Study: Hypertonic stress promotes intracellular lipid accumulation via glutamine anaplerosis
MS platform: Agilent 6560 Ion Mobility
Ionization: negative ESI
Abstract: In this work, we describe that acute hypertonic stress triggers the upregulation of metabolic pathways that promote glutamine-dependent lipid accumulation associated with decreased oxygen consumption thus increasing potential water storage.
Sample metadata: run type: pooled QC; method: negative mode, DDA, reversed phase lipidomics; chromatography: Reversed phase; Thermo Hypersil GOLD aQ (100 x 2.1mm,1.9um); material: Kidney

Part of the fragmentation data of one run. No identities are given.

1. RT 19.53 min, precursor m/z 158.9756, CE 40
       M/Z       RA %
  106.9250        100
  136.8335         68
  149.9696         50
  106.0567         43
  154.8532         32
  150.8053         31

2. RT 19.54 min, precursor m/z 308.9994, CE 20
       M/Z       RA %
  204.9901        100
  119.0877         63
  152.9967         54
  240.9863         48
  228.9905         43
  172.9871         31
  165.0174         29
  178.9443         12
  147.8615          4
  301.7954          4
  205.2235          4
  280.1876          4
  305.8215          4

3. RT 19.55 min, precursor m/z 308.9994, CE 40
       M/Z       RA %
  204.9879        100
  300.3301         83
  282.1466         52
  238.0086         51
  236.1382         25
  125.8308         19
  162.9967         18
  145.9561         12
  166.2083          7
  264.9439          7
  162.0394          6
  141.1067          6
  279.8502          6
  303.0410          6
  238.0527          6
  247.7788          6
  300.3657          6
  269.0569          6
  231.2518          5
  291.0039          5
  104.8785          5
  239.1913          5

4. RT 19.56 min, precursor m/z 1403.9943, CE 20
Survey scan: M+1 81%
       M/Z       RA %
 1403.9930        100
  390.9983          8
 1367.9504          8
  873.0372          6
  207.0308          6
  368.9787          6
 1140.0698          5
  280.9836          5
  858.1088          4
 1348.1909          4
 1358.2063          4
  586.0356          4
 1385.0768          3
 1126.3439          3
 1387.0309          3
  806.2105          3
 1397.6041          3
  673.4892          3
 1170.0963          3
  813.0128          3
 1088.2275          3
 1240.0657          3

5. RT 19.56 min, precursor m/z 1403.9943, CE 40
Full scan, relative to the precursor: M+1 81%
       M/Z       RA %
 1403.9922        100
  673.4810         30
  255.2327         11
  152.9949          7
  417.2409          7
  729.5007          6
  880.9554          6
 1279.1110          5
  292.9998          5
  220.9850          5
  409.2379          5
  807.0187          4
 1366.0969          4
  809.4767          3
 1046.5618          3
  816.0024          3
  392.9783          3
  633.0931          3
  953.0377          3
 1324.1431          2
  568.0313          2
 1100.0115          2

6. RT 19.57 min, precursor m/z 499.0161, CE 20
       M/Z       RA %
  306.9826        100
  334.9935         86
  112.9847         72
  352.8072         71
  375.0077         65
  194.9865         62
  229.1338         56
  329.9863         53
  337.1446         53
  438.9899         51
  334.9649         50
  284.9926         46
  330.9768         45
  499.0135         45
  346.0044         44
  310.9903         44
  250.9913         43
  274.9864         40
  135.1154         36
  350.9810         36
  312.0036         36
  301.0250         33

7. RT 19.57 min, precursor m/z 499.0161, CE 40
       M/Z       RA %
  263.0032        100
  393.0158         87
  351.3605         55
  129.0540         54
  264.9822         54
  300.9777         54
  282.9945         53
  350.9940         52
  207.0969         52
  323.7379         45
  346.9916         41
  187.0186         41
  330.9828         38
  154.9883         36
  193.0042         36
  218.9855         34
  238.9939         32
  334.9299         31
  138.0530         29
  302.9803         26
  306.9756         24
  246.9967         23

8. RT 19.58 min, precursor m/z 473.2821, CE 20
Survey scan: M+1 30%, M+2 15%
       M/Z       RA %
  473.2817        100
  209.0027         16
  433.0291         13
  302.9991         13
  139.0751         13
  328.9786         10
  282.9955         10
  130.9920          9
  369.9828          9
  412.9996          8
  244.9886          8
  431.3310          8
  249.0778          7
  307.9948          7
  133.0680          7
  413.0607          7
  251.0783          7
  457.2524          6
  171.1043          6
  349.9986          6
  326.9747          6
  205.1548          6

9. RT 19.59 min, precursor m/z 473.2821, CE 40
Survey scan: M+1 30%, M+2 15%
       M/Z       RA %
  473.2817        100
  268.9838         38
  205.0060         35
  297.0023         35
  205.1583         31
  332.9977         31
  230.9892         28
  267.1119         26
  304.9881         20
  185.9967         19
  104.9957         18
  294.9998         17
  314.9879         15
  388.0226         11
  148.0767          9
  229.9020          6
  328.9809          5
  372.9767          4
  379.3829          4
  317.3914          3
  126.1005          3
  269.0569          2

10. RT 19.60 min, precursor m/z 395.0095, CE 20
       M/Z       RA %
  163.0179        100
  152.9996         98
  112.9874         83
  215.0161         74
  292.0491         70
  294.9911         61
  268.9806         58
  130.9936         46
  334.9892         46
  268.9992         45
  321.1946         41
  274.9798         40
  203.0238         39
  395.0141         35
  376.2949         34
  288.9968         26
  367.3183         23
  201.8857         23
  255.9951         22
  211.0160         20
  256.9857         17
  306.9815         16

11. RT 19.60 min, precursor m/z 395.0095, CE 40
       M/Z       RA %
  314.9782        100
  219.9932         94
  197.0244         76
  200.9942         73
  240.9891         41
  203.0105         39
  167.0100         36
  184.9956         33
  245.0052         25
  210.9912         20
  166.9936         20
  253.0937         18
  248.9787         18
  278.9882         16
  178.1824         11
  383.7156         11
  287.2630         10
  315.0133         10
  382.8648          9
  390.7349          9
  159.0308          9
  310.7704          8

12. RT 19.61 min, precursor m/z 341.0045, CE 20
       M/Z       RA %
  282.9787        100
  236.9925         92
  240.9764         84
  165.0320         77
  295.3013         60
  261.0093         59
  280.9982         55
  254.9899         49
  216.9875         48
  297.2409         38
  297.2826         32
  280.9770         30
  155.0463         30
  210.9798         29
  221.1915         21
  263.0966         16
  293.0090         11
  234.0785         11
  233.1319          9
  324.8196          8
  205.0292          7
  140.8481          7

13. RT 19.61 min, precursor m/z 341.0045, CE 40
       M/Z       RA %
  164.9965        100
  128.9983         90
  199.9907         89
  137.0043         82
  232.9934         62
  212.9948         59
  216.9888         48
  146.9914         35
  213.8746         13
  275.7706         13
  301.7526         12
  195.0689         11
  213.0236         10
  206.1410         10
  207.8065         10
  233.0264          7
  173.0316          7
  233.0477          6
  194.7710          5
  199.8551          5
  207.0254          5
  105.8706          5

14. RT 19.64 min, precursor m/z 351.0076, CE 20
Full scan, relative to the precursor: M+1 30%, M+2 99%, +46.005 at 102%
       M/Z       RA %
  123.0818        100
  141.9982        100
  224.9875         81
  245.0279         67
  178.9917         48
  206.9906         38
  290.9836         37
  264.9926         30
  207.0204         25
  217.9952         24
  199.0158         23
  222.9993         22
  157.0116         15
  279.9555         15
  257.7722          7
  143.1839          5
  225.0548          5
  180.0238          5
  158.8861          5
  121.9691          4
  333.2449          4

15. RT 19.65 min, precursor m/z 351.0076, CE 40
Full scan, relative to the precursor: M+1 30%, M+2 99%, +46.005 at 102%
       M/Z       RA %
  182.9856        100
  202.0074         91
  213.9843         65
  118.8599         51
  196.9951         39
  276.7617         28
  179.0466         22
  129.1549         20
  184.2005         18
  293.2143         17
  151.0065         12
  129.0061         10
  235.9722         10
  251.2937          9
  168.1232          8
  177.0703          8
  326.8593          8
  130.0705          8
  309.8390          8
  338.0865          7
  196.8780          7
  308.3369          7

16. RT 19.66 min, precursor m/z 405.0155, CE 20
       M/Z       RA %
  260.9950        100
  191.0157         53
  154.9868         38
  254.9850         28
  240.9863         26
  214.9932         24
  309.2954         22
  289.6896         20
  281.0089         20
  321.9836         15
  360.0471          8
  222.9986          6
  249.0885          5
  241.2425          5

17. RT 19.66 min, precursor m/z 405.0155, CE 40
       M/Z       RA %
  185.0009        100
  240.9875         86
  140.9976         57
  116.9942         29
  206.9828         28
  226.0039         22
  268.9790         19
  241.8062         11
  270.8282         10
  144.9249          7
  270.0045          7
  259.0403          6
  236.8633          6
  225.2327          6
  354.1713          5
  271.1253          5
  359.7942          4
  121.0838          4
  360.2032          4
  103.1128          4

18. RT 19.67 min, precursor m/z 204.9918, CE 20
       M/Z       RA %
  184.9942        100
  194.2142         48
  202.8596         27
  132.0127         21
  100.9391         21
  170.0959         17
  113.8647         16
  169.1435         16
  182.7876         16
  155.0142         15
  174.1080         15
  187.9089         13
  107.9306         12
  193.9764         11
  183.0745         10
  169.9675         10
  175.8557         10
  136.9026          8
  125.1302          8
  189.0879          8
  199.1922          8

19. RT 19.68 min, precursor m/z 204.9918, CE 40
       M/Z       RA %
  141.0833        100
  146.0272         71
  119.0685         50
  190.1651         41
  107.1012         28
  179.0559         28
  121.8348         25
  190.0932         25
  114.1210         23
  167.1105         22
  165.0137         22
  161.1555         22
  189.1071         22
  179.8896         19
  201.9225         19
  176.0909         16
  115.0699         16

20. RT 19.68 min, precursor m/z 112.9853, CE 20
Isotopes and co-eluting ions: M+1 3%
       M/Z       RA %
  104.0895        100
  102.4925         84

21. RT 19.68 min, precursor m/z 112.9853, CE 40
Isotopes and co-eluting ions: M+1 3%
       M/Z       RA %
  112.9915        100

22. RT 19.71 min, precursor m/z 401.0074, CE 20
       M/Z       RA %
  127.0404        100
  211.0020         81
  248.9902         78
  228.9948         73
  320.9778         71
  115.0737         69
  137.0026         69
  112.0133         68
  342.9792         68
  250.9977         64
  234.0155         61
  288.9828         53
  380.9899         51
  280.9972         49
  273.9960         44
  318.9644         31
  226.9949         29
  138.9998         27
  300.9992         26
  148.9815         25
  184.9704         24
  256.9779         22

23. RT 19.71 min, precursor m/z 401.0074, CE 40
       M/Z       RA %
  240.9901        100
  288.9887         45
  337.7070         42
  236.9916         39
  252.9939         37
  228.9837         35
  226.9744         30
  216.9888         21
  257.0027         20
  220.0812         19
  236.9276         18
  227.1100         18
  340.9841         15
  279.2514          9
  355.9406          9
  360.9822          9
  269.0318          8
  309.3252          7
  389.9038          6
  208.1071          6
  178.7849          6
  364.4187          5

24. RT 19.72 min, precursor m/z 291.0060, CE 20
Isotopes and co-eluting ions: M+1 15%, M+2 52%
       M/Z       RA %
  166.9943        100
  178.9875         73
  217.1614         68
  143.0110         61
  184.9854         19
  185.1694         18
  116.8482         11
  198.1190         10
  200.0419         10
  111.8885          9
  214.2305          9
  191.7795          8
  282.0063          7
  204.1825          7
  237.7953          7
  199.1382          7
  223.1192          6
  121.1450          6
  246.2924          6
  222.8337          5
  136.0943          5
  144.9835          5

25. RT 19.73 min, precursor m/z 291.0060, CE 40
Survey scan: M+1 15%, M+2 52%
       M/Z       RA %
  116.9943        100
  128.9993         84
  211.0118         81
  114.9973         78
  146.0360         59
  270.0556         46
  103.8921         18
  134.0182         10
  242.0550         10
  231.9862          9
  185.7751          8
  242.2443          8
  257.2645          7
  143.8345          5
  262.7640          5
  181.0959          4
  276.9149          4
  176.7857          4
  144.0181          4
  144.1558          4
  169.1955          4

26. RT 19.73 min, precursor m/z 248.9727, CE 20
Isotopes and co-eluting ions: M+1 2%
       M/Z       RA %
  248.9749        100
  228.9888         50
  153.0035          5
  164.0950          4
  112.1277          3

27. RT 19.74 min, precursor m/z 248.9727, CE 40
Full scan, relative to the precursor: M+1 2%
       M/Z       RA %
  151.1089        100
  211.1680         98
  200.2436         17
  181.4324         15
  177.3619         15

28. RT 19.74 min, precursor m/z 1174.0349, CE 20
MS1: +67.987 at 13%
       M/Z       RA %
  550.5208        100
  269.2482         18
  551.5256         13
  532.5071         10
  520.9824          6
  502.4999          6
  113.0606          6
  533.5112          6
 1094.5896          5
  918.3512          5
 1174.0278          5
  112.9876          4
  255.0487          4

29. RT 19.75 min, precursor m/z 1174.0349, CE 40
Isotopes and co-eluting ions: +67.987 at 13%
       M/Z       RA %
  550.5195        100
  268.2633         15
  269.2462         12
  502.4957          9
  171.0035          8
  269.2646          6
  216.9883          5
  304.0498          5
  392.9932          4
  389.0047          4
  434.9703          4

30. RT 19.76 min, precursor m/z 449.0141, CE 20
       M/Z       RA %
  223.9943        100
  152.9750        100
  313.9868         75
  221.0210         71
  159.0616         70
  256.9793         70
  302.9817         70
  204.9899         64
  136.9842         64
  344.9913         61
  365.9846         53
  228.9900         44
  318.9754         44
  242.9902         43
  365.0028         42
  428.9884         40
  349.0085         38
  401.9855         37
  265.0354         35
  326.9828         35
  389.0019         31
  432.8488         30

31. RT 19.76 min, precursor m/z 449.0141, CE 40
       M/Z       RA %
  108.9926        100
  214.9869         99
  179.0149         98
  251.9980         67
  248.9790         57
  192.9897         52
  256.9837         52
  185.0032         51
  278.9878         49
  155.0129         35
  211.9932         34
  308.9762         34
  240.9550         33
  371.9848         28
  325.0145         27
  219.9936         15
  182.9899         14
  275.2109         13
  111.9657         13
  141.0586         12
  412.9585         10
  247.0022          9

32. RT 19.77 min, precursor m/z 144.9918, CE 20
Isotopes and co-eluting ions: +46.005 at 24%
       M/Z       RA %
  141.1205        100
  139.8801         94
  117.9840         70
  131.0040         69
  131.0955         63
  102.0600         62
  134.0940         50
  117.8500         44
  135.0533         44
  114.1245         32
  102.9717         31
  118.9205         31
  124.8931         31

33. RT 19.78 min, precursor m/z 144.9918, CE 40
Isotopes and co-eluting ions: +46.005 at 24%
       M/Z       RA %
  142.4240        100
  123.4326         25
  103.5440         22
  136.5826         18
  122.0613         18
  109.3945         17
  138.5960         17
  106.7356         16
  110.8136         15
  118.4725         15
  119.3038         13
  125.3403         12
  129.4210         12
  136.1551         12
  123.9236         10
  106.2306         10
  121.7235         10
  126.4794         10

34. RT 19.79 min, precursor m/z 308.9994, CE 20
       M/Z       RA %
  228.9896        100
  302.7405         75
  193.9979         45
  205.0069         25
  216.7568         20
  219.0715         13
  286.6846         10
  169.1933         10
  210.9255          9
  229.2472          8
  290.0143          7
  299.3352          6
  185.0839          6
  248.1027          6
  140.8769          6
  261.8790          6
  135.1226          5
  272.2485          5
  288.0930          5
  225.0397          5
  238.7989          4
  201.0956          4

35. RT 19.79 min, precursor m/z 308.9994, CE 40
       M/Z       RA %
  115.0002        100
  154.9933         84
  180.9878         74
  108.9878         37
  171.9993         34
  106.0605         33
  129.1167         19
  273.8974         12
  116.1352         12
  293.2620         10
  245.3004          9
  253.2394          8
  198.0603          7
  221.7969          7
  204.0835          7
  241.8333          7
  207.7815          7
  240.0685          6
  252.7674          6
  261.9191          6
  107.9809          6
  115.0363          6

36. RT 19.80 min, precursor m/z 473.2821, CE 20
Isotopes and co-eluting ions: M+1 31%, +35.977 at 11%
       M/Z       RA %
  473.2839        100
  143.0690         21
  130.9912         20
  392.9752         18
  310.0186         16
  308.9876         16
  306.9576         15
  146.9835         15
  181.9924         14
  238.9924         14
  113.0619         14
  172.9980         13
  320.9893         13
  327.9743         11
  205.1589         11
  307.0369         11
  288.9903         10
  156.9902         10
  287.0125          9
  343.0398          8
  256.9841          7
  317.0212          5

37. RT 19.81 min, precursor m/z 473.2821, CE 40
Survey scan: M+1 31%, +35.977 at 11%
       M/Z       RA %
  473.2788        100
  457.2525         92
  245.0190         49
  281.9788         48
  279.0221         44
  333.9827         37
  213.9971         37
  257.0043         34
  270.9793         31
  229.0322         28
  266.9863         26
  240.9911         24
  280.9857         24
  329.9838         23
  188.9783         23
  328.9757         22
  458.2581         19
  263.9967         17
  181.0096         17
  205.1588         16
  434.0148          9
  113.8851          8

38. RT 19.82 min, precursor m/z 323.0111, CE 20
       M/Z       RA %
  192.9873        100
  217.9900         85
  188.9921         75
  178.9940         69
  323.0120         67
  162.0671         67
  235.0001         58
  234.9791         54
  171.0067         52
  254.9836         48
  255.0400         40
  199.1823         30
  242.9870         30
  272.9878         28
  192.0251         28
  162.0040         16
  223.0517         16
  180.0391         16
  262.7118         13
  212.2151         11
  253.0659         11
  270.7247         11

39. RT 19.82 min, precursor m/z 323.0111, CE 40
       M/Z       RA %
  176.9983        100
  128.9949         72
  137.0009         37
  140.9935         37
  178.9898         30
  111.0038         24
  224.7632         15
  223.0443          9
  117.9293          9
  205.2185          6
  156.9811          5
  252.2226          5
  312.0031          4

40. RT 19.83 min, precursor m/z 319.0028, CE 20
       M/Z       RA %
  259.0014        100
  228.0027         98
  238.9986         89
  254.9782         89
  298.9826         88
  214.9892         87
  113.0582         83
  228.9838         79
  204.9900         73
  299.0018         66
  128.9947         51
  232.9799         41
  278.9891         36
  263.2381         34
  194.9715         28
  259.0352         13
  297.8523         12
  273.6960          9
  219.9523          9
  244.2017          9
  299.8658          8
  294.9851          8

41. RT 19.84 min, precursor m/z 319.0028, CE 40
       M/Z       RA %
  116.9972        100
  140.9933         63
  198.9910         30
  279.0023         28
  154.9919         17
  117.0174         11
  101.9300          9
  285.1913          8
  117.0362          6
  233.0689          6
  211.9315          6
  255.1442          5
  291.3420          5
  216.9328          5
  230.0322          4
  111.8518          4
  238.2199          4

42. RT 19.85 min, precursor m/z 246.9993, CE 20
       M/Z       RA %
  178.9913        100
  140.9927         47
  198.9980         38
  147.9954         19
  218.0435          9
  159.0000          8
  243.2898          7
  181.1682          4

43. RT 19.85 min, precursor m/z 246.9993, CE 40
       M/Z       RA %
  159.0018        100
  178.9866         74
  156.9899         40
  147.9926         26
  164.8038         11
  159.0301          8
  112.9761          6
  160.1940          6
  151.8317          5
  198.8684          4
  204.0696          4
  136.9392          4
  187.9471          4

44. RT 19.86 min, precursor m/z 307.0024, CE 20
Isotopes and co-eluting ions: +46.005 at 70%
       M/Z       RA %
  266.9842        100
  151.0747         32
  127.8438         30
  266.9311         18
  130.9928          9
  235.8959          9
  299.9441          7
  160.1772          5
  147.1348          5
  238.2828          5
  286.2374          4
  242.0387          4

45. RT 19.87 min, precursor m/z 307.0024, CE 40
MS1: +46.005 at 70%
       M/Z       RA %
  195.1771        100
  198.9789         49
  216.9877         48
  140.9936         19
  141.0135         14
  278.7520         10
  247.8062          8
  217.0225          8
  121.0188          7
  192.8725          5
  117.9184          5
  126.9961          5
  186.8369          5
  127.9460          4
  292.0249          4
  206.9254          4

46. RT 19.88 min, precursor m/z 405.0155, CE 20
       M/Z       RA %
  359.2229        100
  211.0151         99
  318.9778         90
  315.0186         89
  128.9980         79
  229.0474         74
  233.0003         73
  283.0936         68
  240.9872         63
  342.0405         63
  260.9951         61
  316.9821         50
  281.0044         46
  278.9847         45
  265.0507         40
  344.9984         40
  153.1068         40
  237.0721         28
  338.9358         20
  335.9796         19
  337.4086         19
  321.0145         18

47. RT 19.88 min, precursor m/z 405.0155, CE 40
       M/Z       RA %
  240.9847        100
  228.9918         87
  202.9884         86
  256.9767         81
  227.0210         66
  260.9966         58
  211.0011         32
  347.1318         23
  178.9948         16
  312.0522         11
  257.0080         10
  172.8442         10
  314.1253          9
  268.9771          8
  249.0611          8
  128.9784          6
  191.1205          6
  227.8281          5
  241.8279          5
  393.6956          5
  237.8917          5
  145.9391          5

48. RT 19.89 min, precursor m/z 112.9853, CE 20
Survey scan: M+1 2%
       M/Z       RA %
  107.6837        100
  108.1219         97

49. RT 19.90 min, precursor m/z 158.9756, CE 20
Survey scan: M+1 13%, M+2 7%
       M/Z       RA %
  143.8929        100
  123.1508         54
  145.8342         54
  142.9603         37
  134.1060         28
  156.0677         27
  109.8532         23

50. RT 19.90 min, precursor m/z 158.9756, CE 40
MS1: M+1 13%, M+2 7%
       M/Z       RA %
  132.0966        100
  101.8563         60
  139.8965         53
  148.1381         49
  148.9615         35
  115.0512         33

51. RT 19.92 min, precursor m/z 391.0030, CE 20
       M/Z       RA %
  266.9858        100
  310.9734         89
  286.9910         64
  330.9999         60
  290.9854         53
  199.0002         46
  301.0188         37
  321.0029         35
  263.9940         33
  302.9808         32
  259.0030         30
  234.9830         29
  141.0914         29
  282.9598         28
  282.9806         24
  138.0652         21
  354.7987         21
  281.0036         21
  187.0045         12
  204.9845          7
  203.2113          6
  287.1979          5

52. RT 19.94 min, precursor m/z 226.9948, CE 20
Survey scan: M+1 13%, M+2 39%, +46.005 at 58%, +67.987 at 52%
       M/Z       RA %
  206.9852        100
  190.2089         30
  221.2588          8
  132.8769          6
  216.2095          6
  166.8319          6
  203.1618          6
  131.0385          6
  220.9796          5
  134.8479          4
  161.9996          4

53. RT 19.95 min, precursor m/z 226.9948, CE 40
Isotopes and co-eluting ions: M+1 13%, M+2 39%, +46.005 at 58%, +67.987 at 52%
       M/Z       RA %
  128.9952        100
  163.9881         19
  134.9691          8
  219.8440          8
  139.9952          7
  191.8084          7
  112.0651          6
  135.9686          6
  199.1971          5
  157.1380          5
  223.8677          5
  180.9357          4
  198.9762          4
  214.9180          4

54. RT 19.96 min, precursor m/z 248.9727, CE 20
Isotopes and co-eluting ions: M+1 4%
       M/Z       RA %
  248.9742        100
  208.9861         44
  105.9279          2

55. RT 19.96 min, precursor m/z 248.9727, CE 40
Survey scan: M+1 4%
       M/Z       RA %
  181.3007        100
  103.4013         34
  182.8017         24
  119.0419         22
  140.2545         16

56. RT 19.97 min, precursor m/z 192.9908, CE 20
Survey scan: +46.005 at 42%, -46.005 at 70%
       M/Z       RA %
  169.7953        100
  133.9532        100
  162.1633         79
  167.9114         66
  115.9292         66
  123.0505         66
  126.0770         66
  182.8676         66
  124.0204         60
  143.0808         60
  160.1375         60
  111.0516         60
  136.8375         53
  109.8495         46
  142.9436         46
  104.0753         33
  117.0311         33
  151.9902         33

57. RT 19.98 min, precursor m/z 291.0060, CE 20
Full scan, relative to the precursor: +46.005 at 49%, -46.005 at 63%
       M/Z       RA %
  175.0886        100
  247.0019         73
  231.0053         60
  130.9885         55
  220.9825         48
  270.9822         45
  228.8114         32
  177.0293         18
  199.2461         14
  202.0681          7
  276.3251          7
  147.1685          6
  174.1034          6
  109.9660          5
  131.0086          5
  272.0707          5
  231.8338          5
  114.8835          5
  281.8078          5
  287.2812          5
  119.0457          4
  133.8405          4

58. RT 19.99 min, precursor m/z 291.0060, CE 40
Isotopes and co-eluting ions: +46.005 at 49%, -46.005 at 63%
       M/Z       RA %
  135.0428        100
  214.0026         82
  145.0649         74
  132.0726          8
  185.1785          7
  218.2545          6
  231.2625          6
  152.8960          6
  222.1595          6
  226.7643          6
  259.8809          6
  198.7802          5
  254.8056          5
  135.0804          4
  278.0443          4
  283.3039          4

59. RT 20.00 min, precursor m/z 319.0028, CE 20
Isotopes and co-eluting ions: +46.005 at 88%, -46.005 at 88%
       M/Z       RA %
  116.9958        100
  146.9867         58
  154.9882         54
  298.9922         49
  199.0009         47
  278.9850         29
  204.9900         29
  287.2702         29
  194.9887         29
  275.2361         22
  230.9906         19
  232.9802         14
  240.8233         11
  287.8202          8
  149.0004          7
  147.0233          6
  253.9962          6
  185.2211          6
  299.2340          5
  121.8425          5
  304.0161          5

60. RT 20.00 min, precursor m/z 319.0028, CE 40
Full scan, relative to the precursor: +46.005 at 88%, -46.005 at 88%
       M/Z       RA %
  123.0076        100
  116.0166         98
  226.8745         81
  281.1735         17
  273.1556         15
  204.9846         13
  124.9417          9
  305.2496          9
  281.9946          9
  277.7545          9
  252.1376          9
  317.3875          7
  141.1214          7
  149.1830          6
  262.8542          6
  116.0753          5
  285.9060          5
  232.2516          5
  294.7054          5
  209.1720          5
  238.9977          5
  285.2500          5

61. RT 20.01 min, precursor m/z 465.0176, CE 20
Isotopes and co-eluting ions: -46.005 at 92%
       M/Z       RA %
  405.4003        100
  325.0022         94
  140.9770         84
  377.0087         81
  204.9867         78
  336.9879         74
  251.0272         70
  168.9952         70
  405.0437         64
  344.9941         55
  357.0054         52
  357.0372         47
  314.9840         44
  261.0319         44
  353.0668         43
  360.9885         38
  269.0216         38
  305.0045         34
  243.1002         33
  273.0239         31
  300.9894         24
  207.0274         16

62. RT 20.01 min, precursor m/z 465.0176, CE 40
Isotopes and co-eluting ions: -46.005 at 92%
       M/Z       RA %
  240.9955        100
  295.0035         70
  278.9980         62
  379.2906         59
  244.0122         58
  166.9897         43
  329.1704         41
  253.9894         39
  227.0106         39
  145.9950         37
  107.0495         30
  204.9845         22
  211.0197         19
  281.0006         13
  216.9872         12
  256.9848         11
  255.7443          8
  334.2230          8
  398.8025          8
  283.1517          8
  165.9753          7
  295.0568          6

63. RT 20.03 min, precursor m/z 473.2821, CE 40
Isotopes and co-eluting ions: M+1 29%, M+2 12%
       M/Z       RA %
  473.2807        100
  457.2576         81
  205.1596         58
  278.9857         56
  203.0099         51
  250.0287         42
  242.9981         39
  352.9795         38
  236.0071         38
  269.9930         31
  261.0156         29
  221.9857         29
  206.1611         23
  255.0022         23
  328.9791         21
  458.2635         21
  221.0054         20
  324.9886         19
  267.2072         11
  383.3813         10
  198.0138          9
  257.9955          8
